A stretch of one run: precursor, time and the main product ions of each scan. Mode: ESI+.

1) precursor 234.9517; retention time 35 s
[84.9623, 13]
[97.9891, 14]
[100.9711, 13]
[168.9272, 24]
[198.9294, 25]
[200.9296, 17]
[200.9504, 13]
[216.9454, 18]
[217.1067, 17]
[234.9508, 100]

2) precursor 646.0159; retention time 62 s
[413.3633, 17]
[432.5158, 11]
[447.0818, 13]
[450.9066, 10]
[452.8209, 11]
[487.7210, 10]
[545.7672, 12]
[585.8265, 10]
[599.6929, 11]
[644.0063, 100]

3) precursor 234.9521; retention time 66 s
[99.9867, 12]
[122.9779, 13]
[134.9443, 15]
[178.9164, 15]
[195.9143, 18]
[198.9342, 33]
[204.9110, 13]
[209.9904, 12]
[216.9401, 30]
[234.9514, 100]

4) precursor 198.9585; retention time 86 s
[80.9816, 11]
[120.9519, 37]
[122.9481, 20]
[138.9573, 39]
[140.9580, 22]
[143.9053, 11]
[156.9724, 100]
[158.9710, 26]
[174.9798, 71]
[176.9804, 36]

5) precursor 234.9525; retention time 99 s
[160.9239, 11]
[168.9255, 16]
[168.9768, 11]
[174.9849, 24]
[193.9547, 11]
[196.9423, 11]
[198.9267, 35]
[199.9279, 23]
[200.9444, 16]
[234.9506, 100]

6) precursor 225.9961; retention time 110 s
[120.9552, 45]
[138.9631, 21]
[156.9725, 66]
[166.9563, 17]
[170.9573, 18]
[172.7857, 19]
[174.9844, 100]
[184.9694, 70]
[185.9303, 22]
[200.9482, 17]

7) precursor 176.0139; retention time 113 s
[88.9825, 19]
[116.9298, 26]
[120.9529, 33]
[134.9406, 33]
[136.9492, 19]
[138.9517, 100]
[140.9610, 38]
[156.9639, 100]
[158.9579, 30]
[163.9771, 20]

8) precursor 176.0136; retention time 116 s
[106.9883, 67]
[110.9735, 54]
[116.9750, 58]
[120.9543, 100]
[138.9623, 89]
[139.9602, 58]
[156.9697, 99]
[158.9353, 50]
[158.9615, 69]
[170.9638, 49]

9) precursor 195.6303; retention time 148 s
[120.9501, 30]
[134.0359, 12]
[134.9351, 16]
[138.9603, 17]
[152.9507, 18]
[156.9722, 67]
[169.0511, 12]
[172.9295, 13]
[174.9807, 100]
[182.9568, 13]

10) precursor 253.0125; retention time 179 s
[115.9601, 14]
[139.8654, 10]
[168.0367, 10]
[174.9875, 10]
[198.9294, 49]
[216.9432, 42]
[217.9311, 15]
[230.9476, 12]
[234.9508, 100]
[236.9462, 22]

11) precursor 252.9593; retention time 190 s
[98.9884, 13]
[118.9213, 14]
[170.9562, 16]
[193.0421, 13]
[198.9325, 40]
[216.9373, 33]
[230.9269, 20]
[234.9503, 100]
[248.9388, 18]
[252.9579, 24]

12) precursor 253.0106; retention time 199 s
[140.9588, 18]
[152.9448, 14]
[155.0102, 17]
[179.9667, 16]
[216.9409, 38]
[232.8521, 17]
[232.9359, 20]
[234.9513, 100]
[235.9501, 17]
[248.9360, 16]

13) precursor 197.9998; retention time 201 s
[116.9750, 14]
[120.9510, 25]
[122.9483, 26]
[138.9601, 47]
[140.9615, 21]
[156.9640, 87]
[158.9707, 30]
[159.9696, 26]
[174.9748, 100]
[176.9802, 59]

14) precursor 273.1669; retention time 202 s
[112.9023, 15]
[170.9564, 21]
[191.9472, 18]
[198.9384, 33]
[200.9447, 18]
[211.8786, 16]
[212.9190, 17]
[216.9401, 35]
[234.9539, 100]
[239.9829, 16]

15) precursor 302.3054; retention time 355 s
[147.0343, 10]
[170.0347, 10]
[193.9479, 10]
[194.9099, 21]
[232.9326, 18]
[247.0714, 10]
[248.9421, 11]
[263.9005, 13]
[284.3000, 10]
[302.3023, 100]

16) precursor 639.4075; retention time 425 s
[301.1388, 10]
[311.1950, 7]
[377.3011, 6]
[382.3455, 6]
[392.8576, 6]
[447.3383, 9]
[480.3080, 8]
[504.9532, 6]
[554.2993, 6]
[639.4070, 100]

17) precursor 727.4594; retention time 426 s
[336.1229, 4]
[388.6765, 5]
[415.1964, 6]
[427.8239, 5]
[456.8275, 5]
[498.3015, 5]
[566.6581, 5]
[575.1318, 5]
[644.0449, 5]
[727.4595, 100]

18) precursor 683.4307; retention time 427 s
[199.1554, 3]
[366.8864, 3]
[456.1776, 3]
[458.8565, 3]
[481.2061, 3]
[498.4080, 3]
[512.2835, 3]
[536.6706, 3]
[563.7609, 4]
[683.4335, 100]

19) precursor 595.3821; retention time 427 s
[155.0705, 6]
[303.9102, 3]
[348.1838, 3]
[380.0829, 3]
[438.2154, 3]
[445.3353, 3]
[509.2779, 3]
[565.2490, 3]
[593.2023, 3]
[595.3817, 100]

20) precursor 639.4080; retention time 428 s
[172.0811, 2]
[247.1060, 2]
[302.1487, 2]
[339.2364, 4]
[356.2273, 2]
[357.2289, 5]
[409.2996, 3]
[458.8396, 3]
[580.3451, 3]
[639.4077, 100]

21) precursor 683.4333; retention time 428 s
[167.1439, 4]
[371.8611, 4]
[393.6976, 3]
[396.8239, 4]
[419.9250, 4]
[463.3132, 4]
[474.2585, 4]
[515.0501, 4]
[541.3739, 5]
[683.4332, 100]

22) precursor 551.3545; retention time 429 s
[127.0384, 2]
[140.0658, 2]
[155.0656, 3]
[156.0689, 4]
[339.2173, 2]
[345.2392, 3]
[465.2531, 2]
[506.8275, 3]
[522.5577, 2]
[551.3550, 100]

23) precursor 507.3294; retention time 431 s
[111.0413, 6]
[120.0350, 4]
[143.0148, 5]
[273.9343, 4]
[305.8781, 4]
[339.2143, 6]
[389.3195, 4]
[421.2188, 6]
[495.8282, 4]
[507.3288, 100]

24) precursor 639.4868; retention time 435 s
[339.2194, 95]
[340.2219, 18]
[341.2271, 13]
[355.2172, 20]
[356.2181, 12]
[357.2306, 100]
[373.2275, 14]
[375.2386, 33]
[376.2491, 11]
[639.4820, 33]

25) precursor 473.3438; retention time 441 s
[214.2495, 6]
[274.8916, 6]
[324.8695, 6]
[344.9382, 6]
[396.4003, 6]
[412.1077, 6]
[423.9923, 6]
[428.8404, 6]
[432.2476, 6]
[473.3411, 100]

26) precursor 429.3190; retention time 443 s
[135.9508, 12]
[167.1388, 11]
[180.9976, 11]
[273.1356, 13]
[300.8958, 11]
[320.8688, 11]
[324.3239, 21]
[339.9352, 11]
[340.2287, 13]
[429.3200, 100]

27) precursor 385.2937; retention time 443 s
[121.1003, 10]
[127.0052, 10]
[227.1361, 10]
[249.1351, 10]
[264.8834, 12]
[264.9643, 10]
[270.9289, 10]
[305.2491, 10]
[355.2075, 22]
[385.2931, 100]

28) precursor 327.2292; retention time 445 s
[99.9868, 11]
[117.0677, 10]
[198.0826, 12]
[215.9874, 10]
[227.0865, 12]
[238.0348, 10]
[242.9953, 11]
[255.0537, 10]
[282.1753, 11]
[327.2289, 100]

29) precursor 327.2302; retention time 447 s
[109.0990, 13]
[131.0835, 25]
[137.1263, 12]
[187.1197, 12]
[227.0942, 14]
[239.9493, 15]
[253.1140, 12]
[268.9331, 12]
[293.1767, 14]
[327.2301, 100]

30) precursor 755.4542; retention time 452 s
[225.1331, 12]
[343.2224, 27]
[343.2933, 11]
[357.1507, 11]
[488.8150, 12]
[514.9417, 12]
[553.3356, 11]
[565.0833, 11]
[752.7101, 11]
[755.4556, 100]

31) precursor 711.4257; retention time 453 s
[161.0628, 9]
[242.0323, 9]
[338.0720, 9]
[343.2234, 9]
[368.9608, 11]
[438.9022, 10]
[495.1160, 10]
[519.8978, 12]
[650.2095, 9]
[711.4292, 100]

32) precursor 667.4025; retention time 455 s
[158.9606, 7]
[216.1042, 8]
[312.2214, 7]
[343.2199, 10]
[354.8592, 7]
[403.8883, 7]
[496.7986, 8]
[535.7687, 9]
[588.7950, 7]
[667.4017, 100]

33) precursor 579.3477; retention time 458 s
[106.9502, 9]
[287.1325, 7]
[298.9076, 8]
[299.2326, 8]
[301.1371, 22]
[309.1939, 8]
[323.1700, 9]
[351.2398, 7]
[493.2520, 9]
[579.3507, 100]

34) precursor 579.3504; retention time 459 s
[139.0348, 9]
[185.0831, 8]
[227.0943, 16]
[297.2482, 12]
[301.1398, 17]
[330.8918, 14]
[348.9039, 11]
[537.2745, 8]
[576.4205, 10]
[579.3481, 100]

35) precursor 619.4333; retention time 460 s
[311.9451, 19]
[331.9515, 18]
[393.9715, 23]
[455.9898, 22]
[475.9933, 27]
[477.9902, 36]
[540.0079, 100]
[541.0061, 21]
[558.0181, 24]
[619.4397, 97]

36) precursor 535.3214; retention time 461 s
[109.0969, 10]
[139.0348, 16]
[199.0607, 11]
[273.0699, 10]
[279.2309, 10]
[356.9068, 10]
[449.2376, 14]
[532.3879, 11]
[533.3983, 14]
[535.3247, 100]

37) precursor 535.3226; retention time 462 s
[104.9916, 9]
[267.1628, 10]
[267.1955, 9]
[285.1727, 21]
[286.1791, 14]
[303.1822, 31]
[345.2039, 10]
[532.3857, 31]
[533.3850, 13]
[535.3234, 100]

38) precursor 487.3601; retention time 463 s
[154.9285, 9]
[155.0647, 8]
[240.9130, 10]
[312.2915, 13]
[323.9206, 8]
[337.2283, 10]
[351.1315, 10]
[385.2159, 10]
[398.8500, 8]
[487.3592, 100]

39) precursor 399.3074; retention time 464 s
[87.9542, 7]
[140.1434, 8]
[144.0057, 7]
[213.1192, 7]
[247.0905, 7]
[312.3690, 7]
[354.9229, 8]
[379.1264, 7]
[397.2677, 7]
[399.3077, 100]

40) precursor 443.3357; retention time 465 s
[101.0352, 11]
[143.9986, 11]
[174.0400, 11]
[196.0175, 14]
[201.1693, 11]
[262.9136, 13]
[309.0648, 11]
[380.8508, 15]
[440.3239, 11]
[443.3318, 100]

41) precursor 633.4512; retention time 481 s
[226.9541, 15]
[266.9223, 11]
[285.1851, 12]
[300.8810, 14]
[301.1427, 11]
[301.2164, 15]
[328.2246, 11]
[440.8284, 13]
[492.1171, 13]
[633.4549, 100]

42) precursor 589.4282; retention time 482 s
[293.2071, 8]
[305.2375, 9]
[315.2351, 10]
[317.2505, 11]
[367.9608, 8]
[387.1885, 9]
[500.9318, 8]
[506.8445, 8]
[525.2006, 9]
[589.4260, 100]

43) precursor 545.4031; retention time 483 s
[227.0610, 9]
[279.0612, 10]
[282.7930, 10]
[293.8576, 10]
[300.8770, 10]
[312.8817, 9]
[313.2088, 13]
[411.1836, 10]
[515.1444, 10]
[545.4023, 100]

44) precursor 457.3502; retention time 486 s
[181.1047, 9]
[185.0479, 8]
[299.9069, 8]
[324.8481, 7]
[324.9448, 7]
[325.2564, 8]
[360.3552, 8]
[400.2210, 7]
[433.1739, 7]
[457.3510, 100]

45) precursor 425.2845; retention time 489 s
[172.1279, 9]
[200.9210, 7]
[211.1645, 9]
[215.9491, 8]
[222.9104, 10]
[228.0417, 8]
[240.9212, 8]
[324.3293, 7]
[423.2286, 10]
[425.2865, 100]

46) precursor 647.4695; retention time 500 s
[221.1717, 5]
[310.9046, 6]
[327.2277, 14]
[340.0781, 5]
[373.2300, 6]
[457.2441, 6]
[458.8567, 5]
[491.7600, 6]
[612.4175, 6]
[647.4691, 100]

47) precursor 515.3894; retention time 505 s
[179.0717, 9]
[182.9606, 9]
[242.0601, 9]
[256.2578, 12]
[257.2532, 17]
[266.0590, 10]
[283.2690, 9]
[284.2760, 15]
[311.2840, 10]
[515.3895, 100]

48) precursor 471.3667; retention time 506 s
[135.1130, 7]
[151.1071, 7]
[200.9324, 7]
[235.1724, 7]
[261.1820, 6]
[283.2848, 7]
[351.1351, 7]
[427.2978, 7]
[469.3509, 8]
[471.3663, 100]

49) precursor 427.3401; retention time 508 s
[80.9513, 11]
[90.9645, 10]
[95.0867, 11]
[158.9632, 11]
[294.8266, 9]
[331.2463, 10]
[340.2873, 9]
[363.3200, 9]
[368.1635, 9]
[427.3380, 100]

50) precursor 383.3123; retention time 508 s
[107.0838, 13]
[111.0030, 15]
[135.1232, 15]
[145.0407, 13]
[149.1295, 15]
[159.1236, 14]
[301.2373, 13]
[313.2126, 12]
[355.2136, 12]
[383.3126, 100]

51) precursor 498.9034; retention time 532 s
[90.9767, 100]
[179.0710, 55]
[184.8880, 79]
[226.9518, 65]
[227.9518, 47]
[240.9247, 63]
[350.0446, 47]
[361.3129, 49]
[367.1531, 51]
[409.2996, 48]

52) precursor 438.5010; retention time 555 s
[209.0840, 8]
[214.2407, 7]
[214.2611, 9]
[239.0601, 8]
[242.2840, 7]
[265.9845, 8]
[273.0665, 9]
[303.1101, 9]
[408.4031, 7]
[438.5029, 100]

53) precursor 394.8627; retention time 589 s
[106.0653, 4]
[134.0963, 100]
[135.0991, 18]
[158.9624, 5]
[322.2517, 24]
[323.2616, 25]
[324.2625, 11]
[336.2556, 4]
[355.2520, 8]
[393.2609, 4]

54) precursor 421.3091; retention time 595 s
[107.0509, 17]
[120.9908, 22]
[144.0556, 14]
[195.0970, 19]
[219.0626, 22]
[221.0549, 25]
[293.1411, 14]
[320.1817, 17]
[365.2420, 38]
[421.3101, 100]

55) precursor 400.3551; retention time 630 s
[106.0678, 12]
[132.9977, 9]
[134.9997, 9]
[158.9679, 11]
[162.9971, 12]
[169.0614, 10]
[231.1739, 10]
[256.2704, 13]
[309.1803, 9]
[400.3563, 100]

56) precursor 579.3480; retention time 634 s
[155.0274, 6]
[216.9258, 6]
[327.2259, 9]
[328.2315, 9]
[343.2231, 7]
[365.0417, 6]
[373.2289, 10]
[542.9007, 6]
[549.3163, 6]
[579.3540, 100]

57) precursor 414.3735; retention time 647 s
[123.0861, 10]
[135.0137, 12]
[175.0010, 11]
[213.0581, 15]
[257.1306, 10]
[300.0169, 10]
[325.2099, 11]
[384.3307, 12]
[412.3013, 12]
[414.3716, 100]

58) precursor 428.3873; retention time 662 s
[87.9805, 8]
[90.9769, 9]
[158.9649, 26]
[226.9519, 9]
[301.1653, 9]
[315.1722, 8]
[333.1563, 11]
[359.2048, 8]
[424.3903, 8]
[428.3885, 100]

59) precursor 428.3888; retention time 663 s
[90.9739, 19]
[158.9621, 15]
[163.0012, 10]
[245.1661, 7]
[259.0533, 10]
[294.9426, 9]
[328.8049, 8]
[361.1066, 8]
[413.3650, 9]
[428.3868, 100]

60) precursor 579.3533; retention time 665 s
[90.9738, 33]
[159.9595, 12]
[252.1026, 12]
[327.2260, 18]
[341.2079, 14]
[360.3623, 12]
[373.2303, 24]
[375.2404, 16]
[533.3412, 21]
[579.3462, 100]

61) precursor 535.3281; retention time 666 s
[161.9773, 13]
[162.9966, 36]
[192.9980, 13]
[199.0010, 14]
[268.8928, 13]
[301.2177, 25]
[412.1678, 12]
[532.4022, 12]
[533.3149, 12]
[535.3256, 100]

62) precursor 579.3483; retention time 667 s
[148.9836, 9]
[156.1383, 10]
[190.9020, 10]
[206.9908, 11]
[233.0006, 10]
[327.2314, 19]
[343.2366, 10]
[368.1134, 9]
[473.7691, 11]
[579.3552, 100]

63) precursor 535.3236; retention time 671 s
[111.0027, 12]
[135.0056, 21]
[155.0321, 27]
[162.9955, 11]
[278.2146, 12]
[298.9842, 11]
[323.1365, 11]
[400.2796, 12]
[532.3860, 12]
[535.3224, 100]

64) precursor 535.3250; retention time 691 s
[203.0711, 10]
[219.0273, 9]
[252.8796, 8]
[267.7964, 8]
[272.0854, 8]
[278.7754, 10]
[289.0924, 8]
[323.1693, 8]
[387.2157, 9]
[535.3230, 100]

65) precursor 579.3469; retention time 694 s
[112.0149, 10]
[158.9607, 14]
[221.0004, 9]
[263.0684, 8]
[327.2302, 19]
[343.2271, 8]
[344.2188, 11]
[373.2293, 22]
[374.2323, 9]
[579.3512, 100]

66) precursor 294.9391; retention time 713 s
[90.9739, 14]
[107.0488, 11]
[115.9636, 100]
[116.9663, 14]
[117.9600, 50]
[119.9520, 21]
[124.0827, 12]
[133.9732, 13]
[229.9605, 17]
[254.2948, 12]

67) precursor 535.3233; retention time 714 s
[111.0448, 13]
[121.1265, 12]
[162.9963, 16]
[175.0299, 14]
[198.9955, 12]
[228.9733, 13]
[231.0234, 13]
[259.0883, 12]
[415.8001, 12]
[535.3226, 100]

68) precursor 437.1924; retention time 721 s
[127.8981, 14]
[136.9793, 13]
[155.0173, 13]
[162.9973, 50]
[230.9806, 12]
[303.1389, 14]
[325.2083, 13]
[435.1983, 13]
[435.3203, 26]
[437.1945, 100]

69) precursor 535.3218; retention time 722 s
[163.0008, 15]
[165.0120, 14]
[221.0027, 13]
[255.0666, 14]
[288.9974, 12]
[387.6652, 13]
[397.3101, 13]
[471.1325, 13]
[533.3771, 14]
[535.3199, 100]

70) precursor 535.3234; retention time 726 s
[162.9969, 25]
[196.0195, 10]
[206.9817, 11]
[230.9986, 12]
[301.0533, 13]
[301.2093, 12]
[336.7929, 11]
[349.2109, 11]
[461.1151, 12]
[535.3228, 100]

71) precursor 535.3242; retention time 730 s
[150.9983, 12]
[158.9592, 15]
[162.9986, 34]
[170.0532, 20]
[226.9536, 11]
[260.0815, 14]
[301.2078, 17]
[353.2380, 16]
[483.1362, 10]
[535.3245, 100]

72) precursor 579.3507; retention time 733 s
[161.0178, 9]
[177.0178, 9]
[187.0296, 9]
[254.1181, 10]
[287.0185, 9]
[311.1235, 10]
[327.2254, 26]
[343.1875, 10]
[401.2248, 9]
[579.3531, 100]

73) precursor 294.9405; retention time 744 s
[90.9766, 22]
[115.9654, 100]
[116.9745, 11]
[117.9592, 68]
[119.9569, 18]
[133.9755, 15]
[158.9682, 17]
[211.9493, 21]
[229.9606, 13]
[254.3019, 11]

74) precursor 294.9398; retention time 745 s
[90.9758, 13]
[97.9518, 14]
[115.9630, 100]
[116.9706, 16]
[117.9604, 73]
[119.9546, 24]
[137.9820, 11]
[158.9637, 13]
[213.9434, 10]
[229.9550, 13]

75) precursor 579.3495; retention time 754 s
[126.0259, 13]
[157.0416, 14]
[193.0038, 13]
[206.9911, 13]
[321.0899, 12]
[327.2250, 22]
[373.2405, 17]
[374.2325, 13]
[577.3133, 18]
[579.3478, 100]

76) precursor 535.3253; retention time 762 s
[162.9733, 12]
[162.9985, 18]
[163.1104, 11]
[177.0187, 12]
[229.0667, 11]
[254.0415, 11]
[266.9289, 11]
[353.2021, 11]
[446.0698, 14]
[535.3246, 100]

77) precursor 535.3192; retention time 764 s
[70.8910, 9]
[158.9641, 10]
[162.9987, 10]
[291.8674, 9]
[301.2108, 15]
[312.1754, 9]
[315.1539, 10]
[360.1710, 9]
[393.1926, 8]
[535.3231, 100]

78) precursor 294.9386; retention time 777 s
[90.9756, 19]
[115.9649, 58]
[117.9588, 100]
[119.9537, 54]
[133.9725, 32]
[147.1185, 15]
[158.9616, 37]
[213.9450, 16]
[215.9489, 12]
[229.9570, 24]

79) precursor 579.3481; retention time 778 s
[146.9112, 10]
[148.1112, 9]
[200.0580, 8]
[209.0635, 10]
[254.0473, 8]
[318.9268, 9]
[327.2251, 26]
[373.2708, 8]
[409.1098, 11]
[579.3458, 100]

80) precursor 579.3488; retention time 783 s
[150.1991, 11]
[241.0246, 10]
[255.0590, 13]
[326.2066, 11]
[327.2233, 13]
[343.2156, 10]
[363.1902, 11]
[415.1916, 15]
[519.4526, 10]
[579.3494, 100]

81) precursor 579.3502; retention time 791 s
[107.9683, 13]
[204.0672, 12]
[218.9868, 12]
[231.1084, 13]
[239.0452, 13]
[327.2273, 41]
[328.2685, 13]
[343.2231, 13]
[373.2305, 22]
[579.3491, 100]

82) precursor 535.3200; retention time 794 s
[162.9989, 13]
[173.0210, 11]
[193.1001, 10]
[213.0057, 13]
[217.0928, 12]
[261.0758, 10]
[301.1851, 16]
[305.9704, 11]
[533.2815, 11]
[535.3263, 100]

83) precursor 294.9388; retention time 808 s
[90.9759, 10]
[115.9646, 100]
[116.9681, 10]
[117.9607, 27]
[119.9535, 21]
[191.0809, 8]
[211.9457, 10]
[213.9428, 11]
[229.9606, 17]
[231.9545, 11]

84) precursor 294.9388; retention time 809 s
[98.9577, 12]
[115.9643, 100]
[116.9712, 22]
[117.9604, 66]
[126.9669, 12]
[133.9740, 20]
[158.9645, 13]
[247.9734, 16]
[249.2387, 13]
[254.2812, 23]

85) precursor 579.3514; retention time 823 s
[176.0655, 10]
[205.0169, 11]
[255.0613, 15]
[315.1831, 16]
[319.2300, 12]
[343.2165, 11]
[368.9999, 10]
[413.0615, 14]
[576.3592, 10]
[579.3489, 100]

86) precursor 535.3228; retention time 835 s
[128.0130, 12]
[139.0769, 10]
[155.0259, 12]
[158.9618, 13]
[183.0600, 16]
[280.9641, 10]
[300.9507, 11]
[327.2312, 10]
[407.2428, 10]
[535.3232, 100]

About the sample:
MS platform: maXis
Sample: method: C18 reverse phase, positive ESI LC-MS/MS; run type: blank
